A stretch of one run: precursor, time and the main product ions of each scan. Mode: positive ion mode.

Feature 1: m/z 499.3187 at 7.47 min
strong (>30%): 499.3245
medium (5-30%): 84.0835 87.0429 109.1071 111.0711 135.1181 177.1627 227.2035 244.2174 261.2561 279.2663 280.3021 294.2615 306.1684 321.2706 379.2464 441.3168 453.3149 497.3989
weak (<5%): 175.1460 196.1098 395.3067

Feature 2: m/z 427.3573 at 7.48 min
strong (>30%): 165.0925 427.3552
medium (5-30%): 83.0825 87.0464 111.1126 120.0796 163.1028 179.1030 191.0984 191.1403 202.1013 205.1185 275.1988 283.2609 287.2323 289.2521 318.2545 322.3109 359.2812 367.3319 382.3458 410.2953

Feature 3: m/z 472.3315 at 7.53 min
strong (>30%): 469.3142 470.3157
medium (5-30%): 83.0870 88.0428 90.0626 95.0859 121.0343 123.1191 124.0823 165.1698 175.1022 192.1983 205.0960 237.2182 283.2745 290.3009 309.2746 310.2827 321.3409 322.3096 360.3177
weak (<5%): 408.1435

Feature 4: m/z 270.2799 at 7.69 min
strong (>30%): 270.2806
weak (<5%): 85.1008 99.1134 111.1056 113.1337 114.1357 123.0803 127.1447 136.8749 211.1675 254.2482

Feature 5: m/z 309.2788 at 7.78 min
strong (>30%): 309.2800
medium (5-30%): 121.0694 138.1342 179.0847 218.8702 239.1815 307.3073
weak (<5%): 82.0313 163.1450 165.8777 193.1603 290.1412 307.1463 307.2649

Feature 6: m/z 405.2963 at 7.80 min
strong (>30%): 405.2971
weak (<5%): 119.0873 149.0555 156.9962 166.0361 177.1659 193.1079 195.1126 250.1549 255.2432 256.2425 267.0646 269.0841 283.2679 301.0788 327.2710 329.1433 333.2907 347.1615 365.2493 389.0272 403.3621

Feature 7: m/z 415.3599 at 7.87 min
strong (>30%): 151.0745
medium (5-30%): 152.0791 191.1081 309.2840
weak (<5%): 76.0534 95.0789 100.0862 133.0831 142.0648 165.0999 176.0810 192.1100 195.2194 205.1266 206.1214 239.1496 275.1321 292.2067 370.4306 373.3228 413.2815 413.3318

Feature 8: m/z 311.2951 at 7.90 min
strong (>30%): 85.1025 95.0845 97.0647 111.0815 111.1165 121.0254 144.1207 144.1384 165.0747 194.2027 200.2028 202.1061 241.1705 245.9616 253.0921 272.2906 309.1205 309.1438 309.2733

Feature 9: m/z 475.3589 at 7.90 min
strong (>30%): 171.1383 199.1695 227.2000
medium (5-30%): 98.9836 117.0905 172.1481 197.1398 215.1664 283.2625 293.3158 472.3281 472.8114
weak (<5%): 89.0596 133.0895 149.1346 193.0972 199.1339 201.1369 228.2112 284.2703 323.1818 418.3622

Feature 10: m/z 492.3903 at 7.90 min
strong (>30%): 199.1681 297.2790 311.2953
medium (5-30%): 89.0593 133.0868 171.1394 172.1395 200.1688 227.1965 283.2625 298.2818 312.3113 321.1151 331.3058 475.3358 490.4093 492.3867
weak (<5%): 80.0541 233.1544 297.2082 315.3225 489.3188

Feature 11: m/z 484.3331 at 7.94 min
strong (>30%): 311.2956
medium (5-30%): 267.2674 312.2981
weak (<5%): 81.0683 85.1009 89.0597 93.0709 95.0855 99.1168 111.1162 144.0734 166.0908 265.1714 313.3043 481.2782 481.3444

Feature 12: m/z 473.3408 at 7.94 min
strong (>30%): 311.2947
medium (5-30%): 89.0596 133.0871 177.1135 221.1409 312.2976 471.3321
weak (<5%): 80.0549 81.0699 87.0433 143.1029 155.1003 227.2017 267.2743 283.2652 311.1878 324.3181 470.3570

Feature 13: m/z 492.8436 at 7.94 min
strong (>30%): 311.2951
medium (5-30%): 89.0604 133.0862 177.1135 312.2972
weak (<5%): 80.0559 81.0687 95.0874 97.0989 102.0681 131.0702 134.0914 155.1028 199.1272 221.1331 228.2042 265.1660 267.2704 297.2768 362.2339 490.3269 492.8406

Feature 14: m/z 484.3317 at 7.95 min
strong (>30%): 311.2955
medium (5-30%): 188.1015 312.2986
weak (<5%): 81.0704 85.1003 89.0596 95.0850 109.1034 133.0830 177.1124 267.2677 313.2969 481.3458

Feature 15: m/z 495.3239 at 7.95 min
strong (>30%): 311.2953 495.3232
medium (5-30%): 89.0587 90.0636 133.0851 177.1096 312.2997
weak (<5%): 87.0430 95.0855 97.1038 109.0969 155.0093 155.0981 221.1365 239.1514 267.2643 311.2520 313.3010 408.2931 484.3263 492.3766 493.3299

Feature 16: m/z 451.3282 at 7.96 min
strong (>30%): 311.2954
medium (5-30%): 83.0865 89.0589 124.0820 133.0864 177.1105 267.2643 312.3006
weak (<5%): 85.1013 95.0776 109.1005 118.0887 127.1533 165.9245 170.2083 179.1054 221.1327 227.2093 283.1788 313.3157 449.3212 449.3720

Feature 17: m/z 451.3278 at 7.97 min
strong (>30%): 311.2953
medium (5-30%): 89.0594 98.9837 133.0850 134.0903 177.1111 267.2646 312.2951
weak (<5%): 81.0721 87.0433 102.0670 109.0999 124.0838 131.0732 151.1486 155.0987 155.1818 175.0972 199.1291 221.1358 227.2018 311.2404

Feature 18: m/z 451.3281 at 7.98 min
strong (>30%): 133.0851 311.2956
medium (5-30%): 81.0686 89.0584 97.0994 98.9840 134.0873 177.1117 183.1740 267.2705 312.2970 449.3494
weak (<5%): 90.0596 123.1119 131.0732 199.1709 221.1389 223.1555 286.2318 296.9890 308.2474 448.7900

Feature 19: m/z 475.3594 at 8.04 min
strong (>30%): 311.2957
medium (5-30%): 283.2656 312.2961
weak (<5%): 98.9838 209.0993 284.2676

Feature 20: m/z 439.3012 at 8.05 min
strong (>30%): 439.3028
medium (5-30%): 121.0956 125.0957 133.0858 135.1174 149.0969 155.0842 156.0852 200.1705 298.1871 422.3368
weak (<5%): 107.0863 109.0996 137.1321 156.1429 157.0836 166.1624 311.3078 324.0096 326.2890 379.2133 435.5163

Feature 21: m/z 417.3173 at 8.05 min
strong (>30%): 283.2626
medium (5-30%): 89.0593 95.0822 117.0748 123.1179 280.1877 283.2201 284.2693 341.2685 415.3580
weak (<5%): 142.0995 149.1283 151.0896 231.2140 237.8076 241.1905 265.1586 299.2808 356.3264 415.2488 415.3299 415.4225

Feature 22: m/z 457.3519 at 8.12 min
strong (>30%): 311.2954 457.3582
medium (5-30%): 81.0712 95.0930 97.0986 112.1215 149.1298 151.1438 155.0126 155.0944 166.0860 179.1153 265.0659 283.2564 304.3058 309.2826 311.7479 312.2984 395.3244 416.3448 442.3294 455.3939

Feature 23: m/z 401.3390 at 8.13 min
strong (>30%): 283.2628 401.3445
medium (5-30%): 81.8840 102.0533 121.1013 149.0974 172.1671 212.1511 219.1785 221.2221 234.2246 255.2433 257.1940 302.2656 311.3065 313.2948 342.3307 365.3195 375.3585 383.3245 384.3482 399.2753

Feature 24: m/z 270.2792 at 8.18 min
strong (>30%): 270.2812
medium (5-30%): 83.0833 87.0410 97.1041 101.0931 138.0282 152.1502 155.1072 157.0905 175.0972 230.2441 236.2064 268.2580

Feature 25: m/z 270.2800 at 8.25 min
strong (>30%): 270.2802
medium (5-30%): 83.0863 99.1032 111.1138 196.1745 253.2738
weak (<5%): 81.0718 256.8991 266.9110

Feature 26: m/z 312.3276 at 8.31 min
strong (>30%): 312.3262
medium (5-30%): 83.0838 159.1181 184.8458 187.1554 205.0652 310.1748 310.3127
weak (<5%): 111.1173 141.0548 268.3044

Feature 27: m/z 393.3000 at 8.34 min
strong (>30%): 103.0476 104.0628 147.1187 159.0931 159.1172 195.1237 202.1722 224.1410 227.1968 303.7991 315.3165 335.2230 375.3067 391.2938 391.3587
medium (5-30%): 149.0199 155.0816 177.1545 189.1617 230.2383 255.1313 257.2530

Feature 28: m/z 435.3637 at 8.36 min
strong (>30%): 98.9845 393.2984
medium (5-30%): 150.0661 152.0682 155.0211 205.1619 210.9885 317.3275 375.2035 394.3062 433.2979 433.3813
weak (<5%): 116.9885 128.1055 157.1268 185.1341 198.0085 199.1684 243.2088 276.1859 305.1524 344.2920

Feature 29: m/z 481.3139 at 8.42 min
strong (>30%): 95.0851 115.0777 125.1386 137.0599 137.1333 142.0766 145.0997 148.0491 161.0662 227.2126 250.2544 255.1066 262.2601 275.2183 309.1082 331.2444 364.2209 409.2829 462.4173 466.3733 478.4004 479.3969

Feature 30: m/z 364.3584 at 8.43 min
strong (>30%): 364.3586
medium (5-30%): 95.0859 107.0844 130.0639 166.1534 178.1579 184.1683 217.1944 273.2690 280.2563 291.2651 323.2837
weak (<5%): 112.0807 144.0873 204.1834 325.1793 349.2939 362.3169

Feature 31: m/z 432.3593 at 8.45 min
strong (>30%): 151.0737 191.1074 432.3555
medium (5-30%): 98.9838 123.1231 135.0820 149.0366 150.0683 152.0847 164.0822 165.0865 189.0911 192.1070 193.1216 197.0100 203.1027 284.2627 295.3091 370.3530 414.3549 415.3686 430.3412

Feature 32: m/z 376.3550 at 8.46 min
strong (>30%): 376.3584
medium (5-30%): 125.0935 177.1002 196.0471 197.1959 199.1338 241.2760 246.2219 332.2883

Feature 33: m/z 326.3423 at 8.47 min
strong (>30%): 326.3439
medium (5-30%): 95.0165 125.0956 133.0910 146.0841 157.1030 161.0630 173.1163 232.1457 284.2916 310.3211 316.2949
weak (<5%): 284.3262 286.3045 324.3323

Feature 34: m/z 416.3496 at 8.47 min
strong (>30%): 416.3521
medium (5-30%): 93.0710 146.0974 150.0683 151.0728 194.1172 195.1276 311.2960 370.3401
weak (<5%): 119.0830 133.0864 149.1210 150.1293 191.0909 208.1325 227.2012 247.1613 255.2023 267.1934 333.2534 414.3637 414.3908

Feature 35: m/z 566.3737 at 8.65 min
strong (>30%): 566.3737
medium (5-30%): 227.2022 310.3103 311.2967 564.3918 564.4368
weak (<5%): 83.0864 126.0622 183.1735 233.1748 255.2360 282.2809 290.6913 303.1463 312.2968 323.2137 326.2983 341.1920 541.3769 555.7140 563.9022 564.5004

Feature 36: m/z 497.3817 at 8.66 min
strong (>30%): 160.0754 497.3805
medium (5-30%): 161.0804 177.1035
weak (<5%): 98.9816 125.1333 139.1496 317.3162 366.3820 457.3108 482.3910 495.3915 495.5741

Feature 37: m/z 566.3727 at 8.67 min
strong (>30%): 566.3745
medium (5-30%): 95.0887 109.0988 157.1266 169.0420 183.1753 227.2051 282.2792 283.2635 284.2697 287.7323 310.3161 311.2955 312.3020 314.1605 323.2077 490.8077 555.8777 563.3749 563.8877 564.4076 564.4471

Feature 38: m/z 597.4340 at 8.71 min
strong (>30%): 597.4341

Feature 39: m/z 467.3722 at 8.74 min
strong (>30%): 467.3715
medium (5-30%): 126.0299 135.0874 163.1477 177.1226 227.1997 252.2727 270.2796 317.3297 452.4449
weak (<5%): 168.0985 183.1685 200.1771 200.2056 228.2371 246.2432 273.1873 344.1684 353.1562 411.4074 447.3727 453.3550

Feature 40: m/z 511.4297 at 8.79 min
strong (>30%): 511.4254
medium (5-30%): 451.4045
weak (<5%): 90.0606 111.1078 125.0741 142.0276 153.0923 167.1801 196.1108 205.2066 227.2004 311.2372 339.2816 391.3443 433.3607 493.4223 494.4378 497.2260 500.3649 508.4336 509.3508 509.4131

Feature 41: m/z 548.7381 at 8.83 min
strong (>30%): 117.0921 171.1399 175.1350 199.1721 227.1988 233.1766 255.2358 261.2395 311.3035 516.4716
medium (5-30%): 108.0851 119.0731 135.1145 149.1330 233.1476 239.0093 244.1826 269.2142 312.3045 315.3122 490.3983 546.4884

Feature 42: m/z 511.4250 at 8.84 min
strong (>30%): 511.4181
medium (5-30%): 509.3823
weak (<5%): 89.0629 91.0551 98.9850 128.1113 133.0818 139.0541 142.0233 143.0313 160.0802 181.0995 227.2033 238.2602 257.2685 315.3051 449.3954 451.4006 460.7733 463.0459 494.4177 508.5118

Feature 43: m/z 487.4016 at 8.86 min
strong (>30%): 199.1693 227.2008
medium (5-30%): 117.0954 192.1824 198.1827 199.0545 200.1720 228.2050 228.2337 255.2305 311.2965 484.4676 485.4127
weak (<5%): 83.0850 135.1119 159.1166 162.1249 214.2179 391.3140 412.1856 466.4642 467.5104

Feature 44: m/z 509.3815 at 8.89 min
strong (>30%): 262.2510 509.3865
medium (5-30%): 160.0760 183.1730 227.1953 250.2588 251.8963 263.2514 283.2719 312.2463 451.4073 467.2562 473.4380 488.4348 490.4619 507.3156
weak (<5%): 89.0574 258.1200 267.1764 359.2580 485.6995 491.4717

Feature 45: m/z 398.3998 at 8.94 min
strong (>30%): 398.4014
medium (5-30%): 85.1037 396.3591
weak (<5%): 95.0846 97.1042 101.0882 123.1180 141.1672 141.9986 151.1468 171.1139 176.0884 186.2197 207.1831 250.8193 270.1008 338.3471 353.2977 355.1972 380.3856 381.3852 382.3779

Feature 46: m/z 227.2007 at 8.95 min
strong (>30%): 227.1999
weak (<5%): 144.0698

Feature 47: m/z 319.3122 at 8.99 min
strong (>30%): 319.3084
medium (5-30%): 113.0553 122.0835 123.0941 149.1099 171.1450 235.2085 317.2937
weak (<5%): 305.2961 317.2141

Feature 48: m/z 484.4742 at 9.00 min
strong (>30%): 466.4605 484.4751
medium (5-30%): 81.0691 200.1982 228.2315 229.2375 238.2470 256.2657 257.2684 266.2883 284.2943 313.2736 449.4606 467.4651 482.4042
weak (<5%): 87.0434 185.1340 274.2779 448.4464 464.2872 465.3853 468.4658

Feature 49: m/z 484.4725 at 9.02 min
strong (>30%): 466.4628 467.4671 484.4753
medium (5-30%): 200.2041 228.2314 229.2356 256.2642 266.2857 274.2703 284.2934 285.2965 468.4741
weak (<5%): 81.0716 110.0697 201.0483 210.2240 254.2805 275.2683 302.2997 448.7408 449.4689 465.3769

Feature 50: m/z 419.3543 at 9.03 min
strong (>30%): 153.0551 419.3501
medium (5-30%): 125.0599 152.0766 154.0506 227.2025 272.2536 396.2931 417.3336
weak (<5%): 82.0290 140.9535 141.0557 157.1001 175.1473 183.1131 191.0711 191.1800 220.1225 237.1478 243.1355 266.2536 299.2677

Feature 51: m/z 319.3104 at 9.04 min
strong (>30%): 319.3125
medium (5-30%): 123.0934 157.0682 237.1258 297.1184 304.2842 317.2980
weak (<5%): 136.0971 149.1096 302.2824 317.2204

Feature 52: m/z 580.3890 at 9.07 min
strong (>30%): 580.3918
medium (5-30%): 89.0610 95.0866 97.1005 117.0891 137.1337 227.2014 243.1599 255.2314 256.2353 282.2804 297.2421 435.3823 546.5273 559.4738 560.4777 563.4866 564.5409 565.5422 577.3933 577.4731 578.4696

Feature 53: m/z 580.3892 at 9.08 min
strong (>30%): 580.3925
medium (5-30%): 227.2002 255.2347 282.2767 325.2960 564.5349 577.9118 578.4125
weak (<5%): 135.1105 183.1764 228.2114 284.2656 296.2544 310.3184 323.3095 557.2905 560.4723 561.4510 563.5302 571.7112 578.4787 578.5449

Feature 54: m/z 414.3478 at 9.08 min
strong (>30%): 151.0753 414.3482
medium (5-30%): 123.0778 132.0712 145.1043 150.0687 152.0807 153.1288 175.0759 177.0893 191.1063 205.1168 412.3765
weak (<5%): 119.0530 123.1183 125.1315 146.1009 162.0654 164.0825 192.1151 206.1681 371.2232

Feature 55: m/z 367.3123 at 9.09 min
strong (>30%): 187.1227 367.3109
medium (5-30%): 186.1142
weak (<5%): 88.0738 119.0848 120.0815 145.1004 150.1339 158.0929 160.1004 171.0922 171.1436 172.1001 183.1880 187.1527 188.1309 200.1272 213.1413 221.1500 238.0497 299.0661 365.3785

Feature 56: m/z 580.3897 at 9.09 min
strong (>30%): 580.3896
medium (5-30%): 147.1239 179.1455 227.2006 236.1658 255.2362 278.2190 295.2328 324.2875 559.4651 564.5317 577.4783 577.9299 578.5115
weak (<5%): 149.1341 179.1788 253.2474 281.2957 341.2138 391.9570 560.4905 562.4969

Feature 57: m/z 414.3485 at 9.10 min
strong (>30%): 151.0749 191.1098 412.3664 414.3532
medium (5-30%): 81.0707 119.0891 127.1464 150.0620 152.0799 162.0727 173.0925 177.0915 219.1064 243.1877 305.1552 307.0065 346.1038 387.3315 394.4116 395.3734 398.1923 412.4084

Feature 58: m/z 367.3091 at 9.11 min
strong (>30%): 187.1237 367.3109
medium (5-30%): 171.0922 172.0978 185.1128 185.1635 201.1441
weak (<5%): 105.0675 120.0865 166.0608 173.1091 183.1822 186.1103 188.1302 199.1243 226.1482 255.2073 271.7717 285.0051 286.2592 297.2218 365.1208

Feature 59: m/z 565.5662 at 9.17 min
strong (>30%): 282.2798 310.3114 565.5692
medium (5-30%): 281.2978 283.2823 299.3066 300.3120 309.3257 311.3145 327.3381
weak (<5%): 250.2561 281.2597 328.3413 562.3357 562.8498 563.3644

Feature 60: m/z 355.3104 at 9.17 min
strong (>30%): 355.3128
medium (5-30%): 160.1127 186.1147 187.1237 197.1375 296.3454
weak (<5%): 81.0681 103.0769 149.1332 155.0634 170.0786 172.0952 175.1122 188.1236 213.1419 217.1964 227.1887 247.1655 337.2364 339.3135 340.2885 344.8903

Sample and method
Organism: Homo sapiens
Mass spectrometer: maXis
Study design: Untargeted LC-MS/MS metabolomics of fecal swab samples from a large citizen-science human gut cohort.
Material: feces
Extract: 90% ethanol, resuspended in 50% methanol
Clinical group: unhealthy (not otherwise specified)
Title: AmericanGut3K dataset
